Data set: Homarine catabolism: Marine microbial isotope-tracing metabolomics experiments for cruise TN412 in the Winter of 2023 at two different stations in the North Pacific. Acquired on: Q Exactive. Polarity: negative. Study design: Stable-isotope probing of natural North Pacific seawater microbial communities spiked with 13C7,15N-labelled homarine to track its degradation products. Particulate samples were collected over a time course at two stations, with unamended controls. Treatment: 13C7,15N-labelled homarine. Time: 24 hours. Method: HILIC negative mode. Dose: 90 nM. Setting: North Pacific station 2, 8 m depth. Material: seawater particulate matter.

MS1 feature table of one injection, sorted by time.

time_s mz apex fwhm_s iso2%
136 213.044 8.9e4 5 -
136 98.955 8.1e4 5 -
136 183.102 5.9e4 10 -
137 131.070 2.1e5 5 -
137 245.103 1.6e5 4 -
137 157.086 1.4e5 5 -
137 155.071 1.2e5 4 -
137 214.081 1.1e5 31 -
137 143.070 1.0e5 5 -
137 61.036 9.5e4 19 -
137 115.039 7.8e4 8 -
137 71.013 6.7e4 50 -
137 134.054 6.2e4 13 -
137 135.970 6.1e4 6 -
137 108.032 5.3e4 17 -
137 100.003 5.1e4 36 -
137 169.086 5.1e4 5 -
138 237.124 3.7e5 8 -
138 199.061 1.0e5 4 -
138 87.008 5.9e4 27 -
138 101.060 3.5e5 5 -
138 283.907 6.7e4 8 -
138 389.871 5.6e4 5 -
138 78.918 5.1e4 22 -
139 159.031 5.8e4 45 -
140 97.003 6.3e4 37 -
140 189.089 6.1e4 33 -
140 201.089 5.7e4 22 -
141 76.987 3.6e5 8 -
141 61.027 7.6e4 10 -
141 66.017 6.4e4 30 -
141 495.835 5.0e4 10 -
142 74.993 1.6e5 29 -
142 140.965 1.2e5 36 -
142 312.902 7.2e4 26 -
142 154.061 6.7e4 15 -
142 89.023 6.4e4 24 -
142 116.034 5.0e4 32 -
143 209.045 1.2e5 10 -
143 265.130 9.3e4 10 -
143 90.970 5.0e4 32 -
143 123.030 4.6e4 15 -
143 157.012 4.6e4 15 -
144 250.921 5.7e4 18 -
144 99.055 4.6e4 8 -
145 158.035 8.4e4 19 -
145 137.054 5.8e4 23 -
146 180.958 1.5e5 30 -
146 771.744 4.6e4 14 -
147 141.066 5.0e4 10 -
147 103.029 4.9e4 6 -
147 418.867 4.9e4 13 -
148 61.017 3.1e5 5 -
149 61.027 6.2e4 9 -
149 462.849 5.3e4 31 -
149 110.071 5.1e4 12 -
149 402.873 4.7e4 9 -
149 164.065 4.6e4 16 -
149 108.044 4.6e4 36 -
150 152.082 4.9e4 7 -
151 246.930 1.1e5 26 -
151 255.100 4.7e4 14 -
152 76.987 3.8e5 5 -
152 176.057 5.4e4 5 -
152 149.054 5.4e4 6 -
153 738.758 8.6e4 39 -
153 61.027 6.6e4 7 -
153 162.902 4.9e4 6 -
154 526.829 5.6e4 6 -
154 151.050 5.4e4 24 -
155 68.024 5.6e4 5 -
156 222.915 4.6e4 8 -
157 402.873 4.9e4 7 -
162 93.033 2.8e5 100 -
163 119.060 2.2e5 7 -
163 61.004 6.7e4 13 -
163 182.047 5.4e4 7 -
164 108.056 4.1e5 27 -
164 76.003 2.1e5 7 -
164 210.059 1.4e5 19 -
164 196.062 1.2e5 14 -
164 147.056 8.0e4 4 -
164 154.062 7.3e4 4 -
164 132.039 7.3e4 7 -
164 68.024 7.1e4 16 -
164 218.105 7.0e4 35 -
164 159.031 6.4e4 17 -
164 224.094 6.4e4 15 -
164 158.035 6.0e4 7 -
164 107.060 5.9e4 16 -
164 85.998 5.3e4 18 -
164 172.051 4.6e4 23 -
165 170.996 5.7e4 15 -
166 170.047 6.1e4 11 -
167 199.062 5.0e4 15 -
167 149.071 4.6e4 7 -
168 66.017 7.0e4 50 -
168 129.091 5.1e4 22 -
169 83.032 6.1e4 16 -
169 110.071 5.9e4 18 -
